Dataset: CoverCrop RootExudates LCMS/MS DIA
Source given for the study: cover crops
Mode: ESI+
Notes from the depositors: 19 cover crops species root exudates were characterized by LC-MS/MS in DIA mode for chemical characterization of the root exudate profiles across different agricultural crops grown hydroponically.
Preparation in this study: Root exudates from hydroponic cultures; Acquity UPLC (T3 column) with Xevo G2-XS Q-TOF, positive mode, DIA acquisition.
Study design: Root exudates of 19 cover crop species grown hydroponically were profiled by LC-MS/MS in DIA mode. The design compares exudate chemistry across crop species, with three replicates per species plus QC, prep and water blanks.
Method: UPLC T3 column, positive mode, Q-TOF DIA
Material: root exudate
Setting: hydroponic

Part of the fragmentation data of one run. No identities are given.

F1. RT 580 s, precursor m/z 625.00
up to 5%: m/z 268.300; 429.217; 537.339
5 to 25%: m/z 301.141; 360.363; 428.213; 478.241; 493.314; 494.317; 522.267; 539.281
over 60%: m/z 427.209

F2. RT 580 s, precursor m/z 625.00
up to 5%: m/z 429.218; 478.242
5 to 25%: m/z 301.142; 360.363; 428.213; 493.313; 494.318; 515.261; 522.267; 537.340; 539.282
over 60%: m/z 427.209

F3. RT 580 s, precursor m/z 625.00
up to 5%: m/z 201.047; 279.094; 371.162; 429.219; 434.215; 494.317
5 to 25%: m/z 301.142; 360.362; 415.210; 428.212; 493.313; 515.262; 522.268; 523.271; 537.340; 538.343; 539.283
over 60%: m/z 427.209

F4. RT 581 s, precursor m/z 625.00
up to 5%: m/z 84.960; 149.024; 276.233; 360.363; 434.216; 478.241; 566.293
5 to 25%: m/z 201.047; 264.233; 279.094; 301.142; 371.163; 415.210; 428.213; 429.219; 493.313; 516.264; 523.271; 538.343; 539.283; 540.287
25 to 60%: m/z 515.262; 522.267; 537.339
over 60%: m/z 427.209

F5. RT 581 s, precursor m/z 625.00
5 to 25%: m/z 84.960; 149.024; 201.047; 261.043; 264.232; 276.233; 279.094; 311.295; 312.363; 371.162; 415.209; 428.213; 429.221; 478.242; 493.314; 516.266; 523.272; 540.287; 553.315; 566.294; 581.365
25 to 60%: m/z 301.142; 522.268; 538.344; 539.283
over 60%: m/z 427.209; 515.262; 537.340

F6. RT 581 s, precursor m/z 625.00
5 to 25%: m/z 84.960; 149.024; 201.047; 261.044; 264.233; 276.232; 279.094; 311.296; 312.363; 371.163; 415.210; 428.213; 478.242; 516.266; 523.272; 540.287; 553.313; 566.294; 582.369; 623.306
25 to 60%: m/z 301.142; 522.268; 538.343; 539.283; 581.367
over 60%: m/z 427.210; 515.262; 537.340

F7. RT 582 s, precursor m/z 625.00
5 to 25%: m/z 149.024; 201.047; 264.233; 276.233; 279.094; 313.366; 371.163; 383.205; 415.210; 428.213; 429.221; 476.296; 478.242; 516.266; 523.272; 538.344; 540.287; 566.294; 567.298; 582.370
25 to 60%: m/z 301.142; 312.363; 522.268; 539.283
over 60%: m/z 427.210; 515.262; 537.340; 581.366

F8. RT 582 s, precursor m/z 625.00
5 to 25%: m/z 149.024; 201.047; 264.233; 276.233; 279.094; 301.142; 313.366; 371.164; 415.209; 428.213; 478.241; 516.266; 523.271; 538.344; 539.282; 540.286; 566.294; 567.298; 582.369; 597.341; 623.305
25 to 60%: m/z 312.363; 383.204; 515.262; 522.267; 537.340
over 60%: m/z 427.210; 581.366

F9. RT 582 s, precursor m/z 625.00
up to 5%: m/z 149.024; 249.128; 523.271; 540.286; 567.297
5 to 25%: m/z 201.047; 279.095; 301.142; 313.366; 327.143; 371.164; 384.208; 428.213; 429.219; 478.241; 516.265; 522.268; 537.340; 539.283; 566.294; 582.370; 597.340; 623.305
25 to 60%: m/z 312.363; 383.204; 515.262
over 60%: m/z 427.209; 581.366

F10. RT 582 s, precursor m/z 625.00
up to 5%: m/z 133.087; 371.163; 429.218; 498.309; 567.297; 583.372
5 to 25%: m/z 201.047; 279.095; 281.146; 301.142; 312.363; 327.143; 384.208; 428.213; 478.242; 516.265; 522.268; 537.341; 539.283; 566.294; 582.370; 597.340; 623.305
25 to 60%: m/z 515.262
over 60%: m/z 383.204; 427.209; 581.366

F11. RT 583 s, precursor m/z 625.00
up to 5%: m/z 281.143; 516.266
5 to 25%: m/z 312.363; 327.142; 384.208; 428.213; 478.242; 515.262; 522.268; 539.283; 566.294; 582.370
25 to 60%: m/z 427.209; 581.366
over 60%: m/z 383.205

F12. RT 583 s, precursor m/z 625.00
up to 5%: m/z 281.052
5 to 25%: m/z 267.121; 281.139; 312.363; 327.142; 384.208; 428.213; 478.242; 515.262; 539.283; 566.294; 581.366; 582.369
25 to 60%: m/z 427.209
over 60%: m/z 383.204

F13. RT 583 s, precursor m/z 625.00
up to 5%: m/z 267.121; 581.366
5 to 25%: m/z 327.142; 384.208; 427.210; 515.262
over 60%: m/z 383.205

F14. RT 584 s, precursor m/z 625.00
5 to 25%: m/z 327.142; 384.209; 427.210
over 60%: m/z 383.205

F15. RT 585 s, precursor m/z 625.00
up to 5%: m/z 327.142
5 to 25%: m/z 228.233; 384.208
over 60%: m/z 383.205

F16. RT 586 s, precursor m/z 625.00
up to 5%: m/z 427.209; 623.305
5 to 25%: m/z 228.233; 327.142; 384.207; 515.261; 522.268; 539.282
over 60%: m/z 383.204

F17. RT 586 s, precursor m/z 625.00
up to 5%: m/z 523.272; 601.299
5 to 25%: m/z 133.087; 201.047; 229.236; 279.094; 327.142; 371.163; 384.208; 399.179; 427.211; 515.262; 522.268; 539.284; 566.296; 610.322; 623.305
25 to 60%: m/z 228.233
over 60%: m/z 383.204

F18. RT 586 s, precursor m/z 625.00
5 to 25%: m/z 84.960; 133.087; 201.047; 229.235; 276.232; 277.218; 279.094; 319.225; 327.142; 365.146; 371.163; 384.207; 399.179; 412.242; 427.210; 434.255; 516.267; 523.271; 539.282; 567.297; 601.299; 610.319; 623.304
25 to 60%: m/z 515.262; 522.267; 566.293
over 60%: m/z 228.233; 383.204

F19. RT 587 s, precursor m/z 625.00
5 to 25%: m/z 84.960; 264.232; 276.233; 277.216; 292.196; 319.225; 365.146; 513.249; 516.266; 523.271; 610.321
25 to 60%: m/z 133.087; 201.047; 279.094; 371.163; 412.242; 427.210; 434.256; 539.284; 567.297; 601.299; 623.303
over 60%: m/z 228.233; 383.204; 399.179; 515.262; 522.268; 566.294

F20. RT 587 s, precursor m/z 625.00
5 to 25%: m/z 84.960; 276.233; 278.247; 319.224; 365.147; 393.163; 434.757; 456.268; 513.247; 516.265
25 to 60%: m/z 133.087; 201.047; 228.233; 279.095; 371.162; 383.204; 412.242; 434.256; 522.267; 539.282; 567.297; 601.299; 610.319; 623.304
over 60%: m/z 399.179; 427.209; 515.262; 566.293

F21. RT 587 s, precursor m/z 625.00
5 to 25%: m/z 84.960; 133.087; 276.233; 319.223; 393.162; 400.182; 415.209; 456.770; 516.265
25 to 60%: m/z 201.047; 279.094; 371.164; 383.203; 412.243; 427.210; 434.757; 456.268; 513.247; 522.268; 539.282; 567.297; 601.299; 610.319; 623.304
over 60%: m/z 399.179; 434.256; 515.261; 566.293

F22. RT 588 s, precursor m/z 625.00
5 to 25%: m/z 84.960; 133.087; 276.233; 292.194; 383.204; 393.163; 412.242; 415.210; 456.770; 478.282; 513.247; 522.270; 567.297; 601.300
25 to 60%: m/z 201.047; 279.094; 371.162; 427.210; 434.257; 434.758; 456.268; 516.265; 539.282; 610.320; 623.305
over 60%: m/z 399.179; 515.262; 566.293

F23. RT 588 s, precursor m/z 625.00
5 to 25%: m/z 84.960; 133.086; 319.224; 365.147; 383.205; 393.163; 434.757; 478.784; 513.247; 522.269; 567.297; 601.299; 611.324
25 to 60%: m/z 201.047; 279.094; 371.163; 427.210; 434.255; 456.770; 478.280; 516.265; 539.284; 610.320; 623.305
over 60%: m/z 399.179; 456.268; 515.262; 566.294

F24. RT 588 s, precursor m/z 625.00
5 to 25%: m/z 84.960; 278.248; 319.224; 393.162; 400.183; 434.757; 500.296; 513.246; 516.266; 522.268; 567.297; 601.301; 611.324
25 to 60%: m/z 201.047; 279.094; 371.163; 427.209; 434.256; 456.771; 478.279; 478.783; 539.284; 610.320; 623.305
over 60%: m/z 399.179; 456.269; 515.262; 566.294

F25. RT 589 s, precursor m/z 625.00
5 to 25%: m/z 84.960; 98.961; 278.248; 319.225; 365.148; 393.162; 500.797; 513.246; 567.298; 601.300; 611.324
25 to 60%: m/z 201.047; 279.094; 371.163; 427.209; 434.255; 456.771; 478.784; 500.296; 516.266; 539.283; 566.294; 610.318; 623.304
over 60%: m/z 399.179; 456.269; 478.279; 515.262

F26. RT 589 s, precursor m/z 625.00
5 to 25%: m/z 84.960; 98.962; 100.077; 276.233; 278.249; 365.146; 411.094; 434.258; 522.306; 611.325
25 to 60%: m/z 201.047; 279.094; 371.163; 427.209; 456.268; 456.771; 478.783; 500.295; 500.797; 516.265; 539.284; 566.295; 601.301; 610.320; 623.304
over 60%: m/z 399.179; 478.280; 515.262

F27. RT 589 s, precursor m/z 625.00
5 to 25%: m/z 84.960; 98.962; 276.233; 278.248; 319.224; 365.147; 456.771; 522.809; 539.284; 601.300; 611.322
25 to 60%: m/z 201.047; 279.094; 371.163; 399.179; 411.094; 427.210; 456.269; 478.784; 500.798; 516.267; 522.307; 566.294; 610.319; 623.304
over 60%: m/z 478.281; 500.295; 515.262

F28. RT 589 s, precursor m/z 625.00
5 to 25%: m/z 84.960; 98.962; 276.232; 278.248; 281.052; 319.223; 365.146; 412.094; 456.267; 478.785; 522.809; 544.321; 566.296; 601.299
25 to 60%: m/z 201.047; 279.093; 371.163; 399.179; 411.094; 427.209; 478.280; 500.295; 500.797; 516.265; 522.308; 610.320; 623.304
over 60%: m/z 515.262

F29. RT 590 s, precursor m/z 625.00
5 to 25%: m/z 84.960; 98.962; 100.077; 278.248; 281.052; 319.224; 365.147; 385.255; 399.180; 412.095; 413.093; 478.282; 500.797; 522.809; 544.322; 566.294; 601.300; 623.305
25 to 60%: m/z 201.046; 279.094; 371.162; 427.210; 500.295; 516.266; 522.304; 610.319
over 60%: m/z 411.094; 515.262

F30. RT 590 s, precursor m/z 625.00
5 to 25%: m/z 84.960; 98.962; 100.076; 201.048; 207.033; 276.233; 278.249; 279.094; 281.052; 319.224; 365.146; 385.257; 399.178; 413.093; 497.273; 500.295; 522.265; 522.809; 544.321; 610.322; 623.304
25 to 60%: m/z 371.163; 412.095; 427.210; 516.266; 522.307
over 60%: m/z 411.094; 515.262

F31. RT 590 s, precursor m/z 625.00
5 to 25%: m/z 84.960; 98.962; 172.170; 201.047; 207.033; 260.143; 278.248; 279.094; 281.051; 319.223; 365.146; 382.246; 413.092; 427.208; 497.272; 500.296; 522.310; 544.322; 566.334; 610.320; 623.304
25 to 60%: m/z 371.163; 385.255; 412.094; 516.265; 522.271
over 60%: m/z 411.094; 515.262

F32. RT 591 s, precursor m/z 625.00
5 to 25%: m/z 84.960; 98.962; 207.032; 254.249; 260.143; 276.233; 278.248; 281.052; 319.224; 365.146; 382.247; 413.092; 469.352; 497.272; 516.265; 544.320; 566.335; 623.304
25 to 60%: m/z 172.170; 201.047; 279.094; 371.163; 385.255; 412.094; 427.209; 522.269
over 60%: m/z 411.094; 515.262

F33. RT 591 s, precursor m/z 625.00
5 to 25%: m/z 84.960; 98.962; 207.033; 254.248; 260.144; 276.233; 278.248; 281.052; 319.224; 365.146; 376.294; 382.247; 413.093; 469.351; 497.274; 516.266; 566.333; 623.305
25 to 60%: m/z 201.047; 279.095; 371.163; 385.256; 412.094; 427.210; 522.269
over 60%: m/z 172.170; 411.094; 515.262

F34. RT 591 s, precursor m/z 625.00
5 to 25%: m/z 84.960; 98.962; 207.033; 276.232; 278.249; 281.052; 319.225; 365.147; 376.293; 382.247; 413.093; 415.211; 497.272; 516.266; 610.362; 623.303
25 to 60%: m/z 201.047; 254.249; 279.094; 371.163; 385.256; 412.095; 427.209; 469.352; 522.269
over 60%: m/z 172.170; 411.094; 515.261

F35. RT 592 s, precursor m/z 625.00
5 to 25%: m/z 98.962; 100.076; 207.032; 276.234; 278.248; 281.052; 290.246; 319.223; 413.092; 497.273; 516.266; 610.363; 623.306
25 to 60%: m/z 84.960; 201.047; 254.248; 279.094; 365.145; 376.294; 385.256; 412.095; 427.209; 469.351; 522.268
over 60%: m/z 172.170; 371.163; 411.094; 515.262

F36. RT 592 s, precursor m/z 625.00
5 to 25%: m/z 276.233; 281.051; 290.250; 376.293; 413.091; 522.266; 566.291; 610.369
25 to 60%: m/z 84.960; 98.962; 100.077; 201.047; 254.248; 278.249; 279.094; 319.224; 365.146; 385.257; 412.094; 427.210; 469.352; 497.274; 516.266; 623.303
over 60%: m/z 172.170; 371.163; 411.093; 515.261

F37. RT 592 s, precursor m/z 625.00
5 to 25%: m/z 100.076; 254.248; 264.233; 276.233; 290.247; 372.165; 385.257; 412.093; 429.227; 433.257; 516.265
25 to 60%: m/z 84.960; 98.962; 172.170; 201.047; 278.248; 279.093; 319.224; 365.147; 411.094; 427.211; 429.282; 469.352; 497.273; 566.295; 623.306
over 60%: m/z 371.163; 515.262

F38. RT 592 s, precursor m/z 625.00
5 to 25%: m/z 95.086; 100.076; 276.233; 283.223; 290.247; 301.075; 355.245; 372.166; 429.225; 433.256; 469.352; 497.274; 516.264; 623.303
25 to 60%: m/z 84.960; 98.962; 172.170; 201.047; 278.249; 279.094; 319.224; 365.145; 411.094; 427.209; 429.281; 566.294
over 60%: m/z 371.163; 515.262

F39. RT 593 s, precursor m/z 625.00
5 to 25%: m/z 100.076; 276.233; 283.224; 290.247; 294.222; 301.075; 372.165; 411.094; 427.210; 429.224; 430.287; 433.257; 497.273; 516.265; 567.299; 623.305
25 to 60%: m/z 84.960; 98.962; 201.047; 278.248; 279.094; 319.223; 355.245; 365.146; 566.294
over 60%: m/z 371.163; 429.282; 515.262

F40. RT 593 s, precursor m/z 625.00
5 to 25%: m/z 95.086; 100.076; 124.087; 276.233; 290.248; 294.222; 301.076; 372.167; 427.210; 430.286; 433.258; 475.304; 497.273; 513.247; 567.299; 623.306
25 to 60%: m/z 84.960; 98.962; 201.047; 278.248; 279.094; 319.224; 355.245; 365.147; 515.262; 566.295
over 60%: m/z 371.163; 429.283

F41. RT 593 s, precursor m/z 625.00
5 to 25%: m/z 91.055; 95.086; 100.076; 276.232; 290.249; 301.075; 321.239; 355.246; 372.166; 427.211; 430.287; 433.257; 497.274; 513.250; 601.301; 610.320; 623.307
25 to 60%: m/z 84.960; 98.962; 201.047; 278.248; 279.094; 319.224; 365.146; 515.262; 566.294
over 60%: m/z 371.163; 429.283

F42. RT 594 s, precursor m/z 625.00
5 to 25%: m/z 91.055; 95.086; 100.076; 124.086; 246.128; 276.233; 290.248; 301.076; 304.300; 355.245; 372.166; 427.213; 430.286; 497.273; 513.246; 566.296; 610.321
25 to 60%: m/z 84.960; 98.962; 201.047; 278.249; 319.224; 365.146; 386.378; 515.264
over 60%: m/z 279.094; 371.163; 429.283

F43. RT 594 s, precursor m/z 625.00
5 to 25%: m/z 100.076; 124.088; 246.129; 264.175; 276.232; 294.222; 301.077; 372.167; 387.382; 430.289; 503.354; 513.245; 515.264; 566.294
25 to 60%: m/z 84.960; 98.962; 278.248; 290.249; 304.300; 319.224; 365.146; 497.274; 610.320
over 60%: m/z 201.047; 279.095; 371.163; 386.378; 429.283

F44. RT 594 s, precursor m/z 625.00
5 to 25%: m/z 91.054; 95.086; 100.076; 124.087; 246.128; 276.232; 290.248; 301.077; 305.305; 327.249; 372.165; 473.302; 503.354; 515.259
25 to 60%: m/z 84.960; 98.962; 201.047; 278.248; 279.094; 319.224; 365.146; 387.382; 429.283; 497.274; 610.321
over 60%: m/z 304.300; 371.163; 386.378

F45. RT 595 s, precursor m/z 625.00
5 to 25%: m/z 95.086; 100.076; 124.086; 228.233; 290.248; 301.076; 305.303; 327.249; 372.165; 399.272; 497.272; 503.353; 515.261; 551.281; 610.320
25 to 60%: m/z 84.960; 98.962; 201.047; 278.247; 279.093; 319.224; 365.145; 387.382; 429.282; 473.307
over 60%: m/z 304.301; 371.163; 386.377

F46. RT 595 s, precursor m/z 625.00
5 to 25%: m/z 100.077; 124.088; 276.234; 290.248; 301.076; 320.230; 372.168; 387.383; 429.286; 474.310; 497.276; 503.356; 551.286; 610.318
25 to 60%: m/z 84.960; 98.962; 201.048; 228.233; 278.248; 279.094; 304.301; 319.224; 327.251; 365.147; 399.272; 473.307
over 60%: m/z 371.163; 386.378

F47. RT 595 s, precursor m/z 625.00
5 to 25%: m/z 95.086; 124.087; 276.234; 339.160; 367.198; 387.384; 474.313; 503.355
25 to 60%: m/z 84.960; 98.962; 100.076; 278.249; 290.249; 301.076; 311.295; 324.327; 365.147; 399.272; 551.284
over 60%: m/z 201.047; 228.233; 279.095; 304.300; 319.224; 327.251; 371.163; 386.379; 473.309

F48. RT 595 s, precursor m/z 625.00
5 to 25%: m/z 91.054; 276.232; 294.223; 301.077; 367.197; 444.406; 474.310; 503.354
25 to 60%: m/z 84.960; 98.961; 100.076; 278.248; 290.249; 304.300; 311.295; 324.326; 339.158; 365.146; 386.378; 551.285
over 60%: m/z 201.047; 228.232; 279.094; 319.224; 327.250; 371.163; 399.272; 473.308

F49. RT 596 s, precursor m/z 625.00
5 to 25%: m/z 124.086; 276.175; 320.230; 333.142; 444.405; 474.313; 475.307
25 to 60%: m/z 84.960; 98.961; 100.076; 278.248; 290.248; 304.300; 311.294; 339.158; 365.145; 367.198; 386.378; 399.271; 551.283
over 60%: m/z 201.047; 228.233; 279.094; 319.224; 324.326; 327.251; 371.163; 473.308

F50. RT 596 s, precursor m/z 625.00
5 to 25%: m/z 276.177; 276.234; 301.076; 304.301; 320.230; 325.330; 386.380; 409.267; 551.284
25 to 60%: m/z 84.960; 98.962; 100.076; 278.249; 290.248; 311.295; 333.141; 365.147; 367.198; 399.271
over 60%: m/z 201.047; 228.233; 279.094; 319.225; 324.327; 327.251; 339.159; 371.163; 473.308

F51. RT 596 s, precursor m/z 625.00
5 to 25%: m/z 84.960; 98.962; 100.076; 124.087; 142.939; 276.175; 276.233; 290.249; 311.295; 317.164; 320.228; 340.163; 365.145; 367.199; 399.271; 409.264; 551.283
25 to 60%: m/z 201.047; 228.233; 278.248; 279.094; 319.224; 324.326; 327.250; 333.140; 371.163; 473.307
over 60%: m/z 339.158
